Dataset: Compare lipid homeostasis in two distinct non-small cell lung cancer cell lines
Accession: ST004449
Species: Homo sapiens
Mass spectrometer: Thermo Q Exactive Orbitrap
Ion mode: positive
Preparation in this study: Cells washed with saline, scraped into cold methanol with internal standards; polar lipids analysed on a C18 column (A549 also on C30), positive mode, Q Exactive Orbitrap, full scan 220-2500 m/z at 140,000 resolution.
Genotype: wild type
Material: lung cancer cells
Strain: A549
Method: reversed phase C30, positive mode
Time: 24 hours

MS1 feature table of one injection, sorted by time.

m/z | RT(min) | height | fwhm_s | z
615.488 | 31.94 | 2.5e5 | 16 | -
556.441 | 31.95 | 4.0e5 | 6 | -
921.701 | 31.97 | 4.3e5 | 79 | 1
770.716 | 31.97 | 2.2e5 | 32 | -
553.501 | 31.97 | 1.9e5 | 25 | -
789.727 | 31.98 | 2.4e5 | 20 | -
283.282 | 31.98 | 2.0e5 | 28 | -
716.637 | 31.98 | 1.9e5 | 8 | -
422.204 | 32.04 | 2.0e5 | 14 | -
728.703 | 32.05 | 5.3e5 | 98 | -
995.912 | 32.05 | 4.6e5 | 21 | -
724.730 | 32.05 | 2.6e5 | 10 | -
1014.946 | 32.05 | 2.5e5 | 9 | -
444.280 | 32.05 | 2.2e5 | 48 | -
674.620 | 32.05 | 2.1e5 | 8 | -
362.225 | 32.07 | 7.5e5 | 489 | -
999.871 | 32.07 | 4.2e5 | 43 | -
720.609 | 32.07 | 2.4e5 | 9 | -
786.709 | 32.07 | 2.1e5 | 11 | -
1246.162 | 32.11 | 2.3e5 | 5 | -
367.269 | 32.11 | 2.0e5 | 82 | -
547.289 | 32.12 | 4.9e5 | 111 | -
392.287 | 32.12 | 3.5e5 | 61 | -
577.949 | 32.12 | 2.4e5 | 37 | -
387.345 | 32.12 | 2.0e5 | 84 | -
710.517 | 32.12 | 1.9e5 | 10 | -
730.573 | 32.14 | 5.2e5 | 7 | -
998.923 | 32.14 | 2.5e5 | 19 | -
830.771 | 32.14 | 2.5e5 | 51 | -
709.613 | 32.14 | 2.4e5 | 32 | -
739.746 | 32.14 | 2.2e5 | 8 | -
937.696 | 32.15 | 3.4e5 | 65 | 1
497.439 | 32.15 | 1.9e5 | 5 | -
952.890 | 32.17 | 2.4e5 | 19 | -
433.331 | 32.17 | 2.3e5 | 23 | -
658.474 | 32.17 | 2.0e5 | 9 | -
664.510 | 32.19 | 2.6e5 | 19 | -
694.496 | 32.19 | 2.4e5 | 9 | -
1021.832 | 32.19 | 2.3e5 | 38 | -
743.721 | 32.19 | 2.1e5 | 26 | -
847.655 | 32.22 | 2.6e5 | 28 | -
773.731 | 32.22 | 2.0e5 | 16 | -
259.154 | 32.24 | 1.1e6 | 514 | -
265.252 | 32.24 | 3.8e5 | 117 | -
1252.144 | 32.24 | 2.0e5 | 16 | -
404.245 | 32.25 | 2.3e5 | 9 | -
715.634 | 32.26 | 3.1e5 | 18 | -
1007.864 | 32.26 | 2.7e5 | 21 | -
674.506 | 32.26 | 2.6e5 | 67 | -
533.230 | 32.26 | 1.9e5 | 11 | -
312.253 | 32.26 | 1.9e5 | 10 | -
478.316 | 32.28 | 9.0e5 | 356 | -
370.387 | 32.28 | 3.1e5 | 8 | -
772.693 | 32.28 | 2.6e5 | 108 | -
757.697 | 32.28 | 2.5e5 | 42 | -
593.569 | 32.28 | 2.2e5 | 27 | -
791.734 | 32.28 | 2.0e5 | 9 | -
672.489 | 32.28 | 1.9e5 | 15 | -
718.646 | 32.28 | 1.9e5 | 16 | -
519.405 | 32.29 | 3.5e5 | 33 | -
797.723 | 32.29 | 3.0e5 | 85 | -
386.196 | 32.29 | 2.5e5 | 32 | -
1014.950 | 32.32 | 3.0e5 | 8 | -
730.573 | 32.34 | 5.0e5 | 10 | -
674.620 | 32.34 | 2.5e5 | 11 | -
815.779 | 32.34 | 2.3e5 | 11 | -
922.704 | 32.35 | 2.6e5 | 66 | -
764.678 | 32.36 | 2.3e5 | 33 | -
739.748 | 32.36 | 2.0e5 | 9 | -
795.709 | 32.39 | 2.4e5 | 50 | -
457.241 | 32.39 | 2.0e5 | 50 | -
424.212 | 32.39 | 1.9e5 | 28 | -
1057.968 | 32.41 | 2.7e5 | 34 | -
763.705 | 32.44 | 2.5e5 | 29 | -
606.971 | 32.44 | 2.5e5 | 11 | -
548.928 | 32.44 | 1.9e5 | 12 | -
635.488 | 32.45 | 3.5e5 | 10 | 2
553.501 | 32.45 | 2.1e5 | 24 | -
776.685 | 32.46 | 2.1e5 | 16 | -
905.699 | 32.48 | 2.1e5 | 8 | -
680.579 | 32.49 | 2.7e5 | 20 | -
710.517 | 32.51 | 2.1e5 | 31 | -
674.619 | 32.52 | 2.2e5 | 29 | -
996.914 | 32.53 | 2.8e5 | 42 | -
722.527 | 32.53 | 2.5e5 | 80 | -
492.332 | 32.53 | 2.1e5 | 4 | -
251.062 | 32.53 | 2.0e5 | 88 | -
788.723 | 32.55 | 3.3e5 | 13 | -
720.511 | 32.55 | 3.0e5 | 6 | -
859.685 | 32.55 | 2.6e5 | 15 | -
773.691 | 32.55 | 2.5e5 | 164 | -
938.698 | 32.55 | 2.2e5 | 9 | -
533.231 | 32.55 | 2.2e5 | 11 | -
312.253 | 32.55 | 2.1e5 | 29 | -
481.444 | 32.56 | 2.7e5 | 20 | -
554.348 | 32.56 | 2.0e5 | 35 | -
787.711 | 32.56 | 1.9e5 | 14 | -
440.358 | 32.58 | 2.6e5 | 62 | -
651.641 | 32.58 | 2.5e5 | 40 | -
1008.963 | 32.58 | 2.4e5 | 8 | -
